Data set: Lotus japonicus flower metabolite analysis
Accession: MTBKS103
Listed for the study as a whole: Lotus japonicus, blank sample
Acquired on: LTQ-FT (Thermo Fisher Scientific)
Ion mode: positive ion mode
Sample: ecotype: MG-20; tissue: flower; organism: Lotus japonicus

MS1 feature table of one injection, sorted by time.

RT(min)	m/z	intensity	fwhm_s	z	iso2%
14.60	280.248	6.1e3	17	-	-
14.61	664.211	1.0e4	6	-	-
14.61	692.264	5.2e3	10	-	-
14.64	523.201	1.7e4	13	-	-
14.65	670.190	5.1e3	6	-	-
14.67	269.088	5.3e3	4	-	-
14.69	271.186	2.1e4	2	-	-
14.70	666.238	8.1e3	7	-	-
14.71	348.129	6.9e3	6	-	-
14.71	287.110	4.9e3	6	-	-
14.72	282.155	5.3e4	8	-	-
14.72	294.259	1.4e4	61	-	-
14.73	207.159	6.2e4	2	-	-
14.74	322.295	4.9e4	2	-	-
14.75	295.267	3.5e4	152	-	-
14.75	224.186	1.7e4	58	-	-
14.76	446.152	1.5e4	7	-	-
14.76	664.178	6.2e3	3	-	-
14.77	271.189	2.3e4	2	-	-
14.77	679.139	1.4e4	8	-	-
14.78	663.175	2.4e4	7	-	-
14.78	383.145	1.8e4	9	-	-
14.80	643.183	5.9e4	3	-	-
14.80	322.097	1.1e4	8	-	-
14.82	598.216	2.9e4	5	2	-
14.82	250.209	6.8e3	21	-	-
14.83	478.631	6.9e3	2	-	-
14.86	572.267	5.3e4	7	1	-
14.86	669.188	1.3e4	9	-	-
14.86	545.256	1.2e4	11	-	-
14.86	550.212	1.2e4	10	-	-
14.87	267.237	4.9e4	2	-	-
14.87	207.161	4.5e4	2	-	-
14.87	577.223	2.9e4	8	-	-
14.87	665.235	2.3e4	8	-	-
14.87	372.150	1.9e4	10	-	-
14.87	362.076	1.2e4	15	-	-
14.89	296.153	2.8e4	12	-	-
14.89	639.193	1.5e4	8	-	-
14.90	269.088	1.2e4	7	-	-
14.92	207.158	3.9e4	2	-	-
14.93	523.201	7.7e3	10	-	-
14.93	930.297	4.5e3	3	-	-
14.94	285.103	2.8e4	6	-	-
14.94	277.105	2.0e4	2	-	-
14.95	271.188	2.2e4	2	-	-
14.96	567.191	1.8e4	5	-	-
14.98	306.081	6.5e3	6	-	-
14.98	269.143	4.4e3	8	-	-
14.99	282.155	1.5e4	9	-	-
15.02	298.150	2.2e4	6	-	-
15.04	299.074	5.0e4	2	-	-
15.04	322.150	1.6e4	9	-	-
15.04	442.192	1.0e4	7	-	-
15.06	277.092	1.8e4	8	-	-
15.06	549.180	8.2e3	8	-	-
15.06	270.155	5.2e3	4	-	-
15.07	294.118	1.6e4	10	-	-
15.12	207.158	5.0e4	2	-	-
15.14	215.139	9.4e3	5	-	-
15.16	572.267	3.5e4	7	1	-
15.16	372.150	3.1e4	9	-	-
15.16	323.181	2.8e4	10	-	-
15.16	577.222	2.5e4	8	1	-
15.16	639.194	8.3e3	6	-	-
15.16	550.212	7.9e3	10	-	-
15.16	545.257	7.5e3	8	-	-
15.16	899.205	6.0e3	9	-	-
15.18	316.079	1.4e4	9	-	-
15.18	301.109	4.6e3	7	-	-
15.21	207.160	6.0e4	2	-	-
15.21	362.076	1.4e4	11	-	-
15.23	480.172	9.0e3	7	-	-
15.24	202.155	9.0e3	12	-	-
15.28	349.132	5.4e3	6	-	-
15.30	206.102	6.7e3	7	-	-
15.30	243.243	4.2e3	4	-	-
15.35	796.274	3.3e4	18	1	-
15.37	282.155	7.2e3	5	-	-
15.37	280.248	5.1e3	18	-	-
15.39	801.229	5.2e3	11	-	-
15.39	266.228	4.2e3	13	-	-
15.40	295.149	5.0e4	4	-	-
15.41	610.186	5.0e3	11	-	-
15.43	253.220	1.6e4	7	-	-
15.43	310.187	1.1e4	2	-	-
15.43	286.092	1.2e4	7	-	-
15.43	250.209	6.0e3	20	-	-
15.45	437.346	6.4e3	35	-	-
15.47	459.219	1.0e4	12	-	-
15.47	803.245	5.7e3	14	-	-
15.49	798.290	3.3e4	15	1	-
15.49	332.065	1.0e4	9	-	-
15.50	353.085	1.4e4	5	-	-
15.50	427.193	7.6e3	7	-	-
15.51	781.265	5.5e3	5	-	-
15.52	378.071	5.2e3	3	-	-
15.54	663.194	1.1e4	7	-	-
15.54	392.288	4.8e3	5	-	-
15.55	595.145	9.6e3	6	-	-
15.56	207.159	4.6e4	2	-	-
15.56	464.174	1.5e4	4	-	-
15.56	266.137	4.9e3	3	-	-
15.58	580.176	1.1e4	5	-	-
15.59	287.600	5.2e3	7	-	-
15.60	389.065	7.9e3	11	-	-
15.60	486.162	7.7e3	5	-	-
15.63	533.176	2.1e4	9	-	-
15.63	293.166	1.2e4	7	-	-
15.64	514.695	3.4e4	12	-	-
15.64	519.207	1.3e4	4	-	-
15.65	271.098	2.6e4	15	-	-
15.65	442.193	2.3e4	13	-	-
15.66	207.158	3.3e4	3	-	-
15.66	522.179	4.3e4	12	2	-
15.67	645.733	4.5e4	11	2	-
15.67	884.854	3.6e4	11	-	-
15.67	311.122	3.4e4	13	-	-
15.67	769.286	2.2e4	11	2	-
15.67	390.640	1.6e4	17	-	-
15.69	761.271	1.7e4	4	-	-
15.71	286.069	5.3e4	16	-	-
15.72	885.355	2.7e4	10	-	-
15.72	766.284	9.3e3	4	-	-
15.73	289.140	4.4e4	12	-	-
15.73	638.750	3.3e4	12	-	-
15.73	298.150	1.7e4	6	-	-
15.73	410.167	1.1e4	7	-	-
15.75	265.146	8.0e3	4	-	-
15.76	248.113	4.2e4	14	-	-
15.76	293.166	7.5e3	4	-	-
15.78	595.145	1.2e4	9	-	-
15.80	486.161	1.2e4	6	-	-
15.82	579.172	3.6e4	12	-	-
15.82	268.139	6.5e3	15	-	-
15.83	297.165	1.6e4	5	-	-
15.86	295.149	6.3e4	2	-	-
15.86	533.235	1.3e4	6	-	-
15.87	389.064	5.5e3	5	-	-
15.88	287.132	3.6e4	5	-	-
15.88	328.197	8.1e3	5	-	-
15.90	378.071	4.5e3	9	-	-
15.91	538.127	3.8e4	10	-	-
15.91	302.122	2.6e4	2	-	-
15.91	308.110	1.2e4	7	-	-
15.95	297.166	9.2e3	8	-	-
15.95	539.131	4.7e3	5	-	-
15.95	280.139	4.6e3	5	-	-
15.95	270.155	4.5e3	5	-	-
15.99	207.158	5.1e4	2	-	-
16.00	304.139	7.4e3	5	-	-
16.01	324.209	8.8e3	2	-	-
16.02	436.342	2.2e4	34	-	-
16.04	280.248	5.6e3	27	-	-
16.04	266.228	4.5e3	11	-	-
16.05	271.187	2.0e4	2	-	-
16.10	768.279	4.2e3	7	-	-
16.12	250.209	1.5e4	2	-	-
16.13	439.193	7.3e3	7	-	-
16.14	443.178	4.5e3	4	-	-
16.17	284.170	1.4e4	7	-	-
16.18	253.221	3.2e4	3	-	-
16.19	207.158	3.9e4	4	-	-
16.19	271.186	2.8e4	3	-	-
16.21	292.187	7.9e3	8	-	-
16.24	247.129	1.0e4	8	-	-
16.24	427.192	8.6e3	8	-	-
16.24	342.116	5.2e3	7	-	-
16.25	328.160	9.9e3	11	-	-
16.26	320.134	2.7e4	9	-	-
16.29	271.187	1.9e4	2	-	-
16.30	295.150	1.2e4	8	-	-
16.32	277.195	2.3e4	12	-	-
16.33	248.160	7.9e3	7	-	-
16.34	368.155	7.0e3	6	-	-
16.34	506.319	9.0e3	7	-	-
16.36	304.223	1.7e4	10	-	-
16.37	207.158	4.4e4	2	-	-
16.37	499.217	4.9e3	3	-	-
16.42	253.116	6.5e4	2	-	-
16.42	271.187	2.6e4	2	-	-
16.45	284.170	1.1e4	10	-	-
16.48	280.248	6.3e3	40	-	-
16.48	437.346	5.8e3	9	-	-
16.49	883.208	4.8e3	4	-	-
16.50	427.192	1.0e4	8	-	-
16.52	266.228	4.9e3	26	-	-
16.53	796.274	1.8e4	16	1	-
16.57	610.186	4.8e3	7	-	-
16.57	398.076	1.3e4	13	-	-
16.60	285.083	1.0e4	8	-	-
16.60	883.209	6.1e3	16	-	-
16.60	581.213	4.5e3	15	-	-
16.63	378.103	6.2e3	9	-	-
16.63	250.209	5.5e3	40	-	-
16.66	289.139	4.3e3	7	-	-
16.67	271.075	4.8e3	11	-	-
16.68	282.154	1.0e4	8	-	-
16.69	444.148	9.4e3	7	-	-
16.70	207.158	3.9e4	3	-	-
16.70	439.192	4.0e4	10	1	-
16.73	406.136	9.0e3	3	-	-
16.75	294.259	1.5e4	74	-	-
16.75	437.346	6.9e3	30	-	-
16.75	797.278	4.1e3	10	-	-
16.76	392.288	5.7e3	18	-	-
16.76	322.295	1.2e4	76	-	-
16.79	243.243	4.1e3	17	-	-
16.86	362.076	6.2e3	7	-	-
16.87	271.187	3.1e4	2	-	-
16.89	295.150	4.8e4	8	-	-
16.89	300.105	1.2e4	8	-	-
16.94	266.228	4.9e3	16	-	-
16.97	342.176	6.4e3	8	-	-
16.98	374.108	1.9e4	12	-	-
16.98	611.141	1.4e4	9	1	-
17.11	543.217	1.4e4	7	-	-
17.11	362.054	9.2e3	10	-	-
17.11	305.171	9.0e3	8	-	-
17.12	538.262	1.4e4	5	-	-
17.13	546.236	4.8e4	8	-	-
17.13	568.309	1.1e4	5	-	-
17.13	623.176	1.0e4	8	-	-
17.14	561.207	2.2e4	8	-	-
17.16	542.225	3.0e4	6	-	-
17.16	607.204	2.7e4	9	-	-
17.16	300.085	2.4e4	10	-	-
17.16	411.663	1.6e4	6	-	-
17.17	547.239	8.9e3	5	-	-
17.18	281.160	4.5e4	2	-	-
17.19	542.726	1.9e4	5	-	-
17.21	271.188	5.6e3	6	-	-
17.22	346.080	2.7e4	4	-	-
17.22	250.210	1.5e4	2	-	-
17.22	280.139	6.6e3	8	-	-
17.23	322.295	8.7e3	8	-	-
17.24	294.259	1.1e4	9	-	-
17.24	437.346	6.5e3	3	-	-
17.27	250.210	2.0e4	2	-	-
17.28	543.217	4.0e4	11	1	-
17.30	611.141	1.2e4	6	-	-
17.31	603.173	2.8e4	8	-	-
17.31	344.066	9.2e3	3	-	-
17.32	538.696	4.4e4	7	-	-
17.32	360.038	7.9e3	5	-	-
17.34	207.160	4.6e4	2	-	-
17.35	538.262	3.5e4	11	-	-
17.35	797.301	3.1e4	4	2	-
17.35	668.249	2.8e4	7	2	-
17.35	675.733	1.6e4	3	-	-
17.35	557.176	1.4e4	8	-	-
17.35	320.134	1.0e4	7	-	-
17.36	538.193	6.0e4	5	-	-
17.36	439.193	4.1e4	7	1	-
17.36	337.161	8.7e3	8	-	-
17.37	667.747	5.0e4	5	1	-
17.37	546.179	1.6e4	3	-	-
17.38	298.069	3.2e4	14	-	-
17.40	750.287	2.5e4	3	-	-
17.41	267.236	2.6e4	3	-	-
17.41	542.205	4.1e4	10	-	-
17.41	620.734	3.6e4	5	2	-
17.41	491.180	3.3e4	6	-	-
17.43	468.187	1.5e4	9	-	-
17.46	444.148	1.4e4	8	-	-
17.47	414.286	6.2e4	11	1	-
17.47	587.246	3.4e4	9	-	-
17.47	372.239	2.4e4	10	-	-
17.47	413.193	1.2e4	8	-	-
17.50	628.220	2.1e4	11	-	-
17.52	550.165	1.3e4	10	-	-
17.53	485.214	6.4e4	24	-	-
17.53	425.183	4.4e4	5	-	-
17.53	361.205	9.7e3	8	-	-
17.53	444.167	5.7e3	4	-	-
17.55	439.193	5.3e3	6	-	-
17.56	360.202	4.9e4	10	-	-
17.56	497.177	1.4e4	7	-	-
17.57	534.192	1.9e4	9	-	-
17.57	486.217	1.2e4	20	-	-
17.58	278.143	8.5e3	8	-	-
17.60	212.149	2.3e4	10	-	-
17.61	217.105	1.0e4	9	-	-
17.61	343.119	8.9e3	10	-	-
17.62	488.167	1.9e4	14	-	-
17.65	358.090	2.3e4	14	-	-
17.65	485.201	5.4e3	6	-	-
17.66	490.193	1.3e4	15	-	-
17.68	327.048	1.1e4	11	-	-
17.70	634.215	7.1e3	7	-	-
17.70	253.220	4.3e3	4	-	-
17.72	447.198	1.3e4	4	-	-
17.72	631.205	1.2e4	10	-	-
17.73	311.074	5.6e4	13	-	-
17.73	299.145	9.4e3	4	-	-
17.75	630.202	4.5e4	10	-	-
17.76	334.150	4.6e4	12	1	-
17.77	552.145	2.8e4	9	-	-
17.79	217.105	6.5e3	5	-	-
17.80	557.196	8.5e3	5	-	-
17.83	294.259	1.1e4	20	-	-
17.84	323.086	1.6e4	7	-	-
17.85	572.197	9.9e3	7	-	-
17.85	240.177	4.9e3	3	-	-
17.86	280.159	6.6e4	13	-	-
17.86	241.183	3.9e4	4	-	-
17.86	366.196	1.6e4	14	-	-
17.86	553.150	7.1e3	4	-	-
17.88	420.144	8.6e3	5	-	-
17.88	427.208	5.0e4	11	1	-
17.89	247.128	4.7e4	2	-	-
17.89	337.155	5.4e3	5	-	-
17.90	250.209	5.2e3	5	-	-
17.91	292.185	2.1e4	2	-	-
17.93	279.151	2.2e4	12	-	-
17.93	603.239	9.3e3	8	-	-
17.94	540.277	4.1e4	9	1	-
17.94	545.233	2.6e4	10	-	-
17.94	320.134	1.2e4	23	-	-
17.95	300.084	1.7e4	8	-	-
17.95	661.244	1.4e4	27	-	-
17.97	284.111	4.1e4	14	-	-
17.97	441.208	2.9e4	12	-	-
17.97	262.129	1.2e4	7	-	-
17.98	307.186	6.1e4	13	1	-
17.99	436.343	1.3e4	28	-	-
17.99	399.144	5.2e3	4	-	-
18.00	589.262	2.7e4	6	-	-
18.00	322.295	7.8e3	19	-	-
18.02	342.116	5.3e4	42	1	-
18.02	271.188	5.6e3	4	-	-
18.04	328.139	3.3e4	8	-	-
18.05	444.149	3.4e4	12	-	-
18.07	543.217	3.8e4	9	1	-
18.09	283.098	4.1e4	2	-	-
18.09	603.173	1.8e4	7	-	-
18.12	207.160	3.7e4	3	-	-
18.14	468.198	2.9e4	7	-	-
18.14	698.300	2.7e4	7	-	-
18.15	539.265	2.0e4	11	-	-
18.16	521.236	2.0e4	9	-	-
18.17	805.287	5.6e4	8	-	-
18.18	927.357	3.0e4	4	-	-
18.22	425.192	4.8e4	20	-	-
18.23	249.206	6.2e4	2	-	-
18.23	1184.016	5.7e4	8	2	-
18.23	546.180	4.7e4	16	-	-
18.24	543.207	1.6e4	3	-	-
18.25	668.750	4.1e4	20	-	-
18.25	305.166	4.0e4	8	-	-
18.25	926.855	3.7e4	7	-	-
18.27	541.187	4.7e4	14	-	-
18.27	278.137	3.2e4	5	-	-
18.27	925.409	3.0e4	7	-	-
18.27	521.227	2.2e4	3	-	-
18.27	277.147	2.2e4	3	-	-
18.30	676.235	2.7e4	9	-	-
18.32	306.174	6.4e4	23	-	-
18.34	557.176	3.1e4	25	-	-
18.37	927.355	3.4e4	11	-	-
18.38	278.138	2.9e4	8	-	-
18.40	441.209	6.2e4	12	-	-
18.40	538.695	4.4e4	11	-	-
18.42	298.069	5.6e4	22	-	-
18.48	603.172	3.0e4	11	-	-
18.49	601.283	5.0e4	8	-	-
18.49	397.182	3.2e4	11	-	-
18.51	606.238	3.2e4	8	-	-
18.54	420.144	1.4e4	9	-	-
18.55	344.065	3.2e4	3	-	-
18.55	347.131	1.8e4	8	-	-
18.55	370.207	1.1e4	7	-	-
18.55	271.188	4.7e3	5	-	-
18.56	279.154	5.7e4	2	-	-
18.56	283.101	3.0e4	3	-	-
18.56	436.343	1.5e4	9	-	-
18.56	386.166	1.3e4	6	-	-
18.56	267.236	1.3e4	15	-	-
18.59	252.217	4.2e4	18	-	-
18.59	351.140	9.3e3	9	-	-
18.60	867.216	1.5e4	10	1	-
18.60	439.192	1.4e4	10	-	-
18.60	322.295	7.0e3	7	-	-
18.61	207.159	5.6e4	2	-	-
18.61	279.143	3.3e4	2	-	-
18.62	424.255	7.1e3	3	-	-
18.62	241.184	6.6e3	5	-	-
18.63	408.150	3.1e4	14	-	-
18.63	212.149	8.5e3	11	-	-
18.64	227.103	1.9e4	2	-	-
18.64	265.176	7.9e3	3	-	-
18.67	296.170	1.5e4	6	-	-
18.68	220.118	6.7e4	8	-	-
18.68	501.206	4.2e4	6	-	-
18.68	557.175	1.3e4	5	-	-
18.70	603.173	2.0e4	4	-	-
18.72	408.639	2.9e4	6	-	-
18.74	546.179	5.8e4	7	-	-
18.74	538.179	2.6e4	3	-	-
18.75	668.248	6.6e4	4	-	-
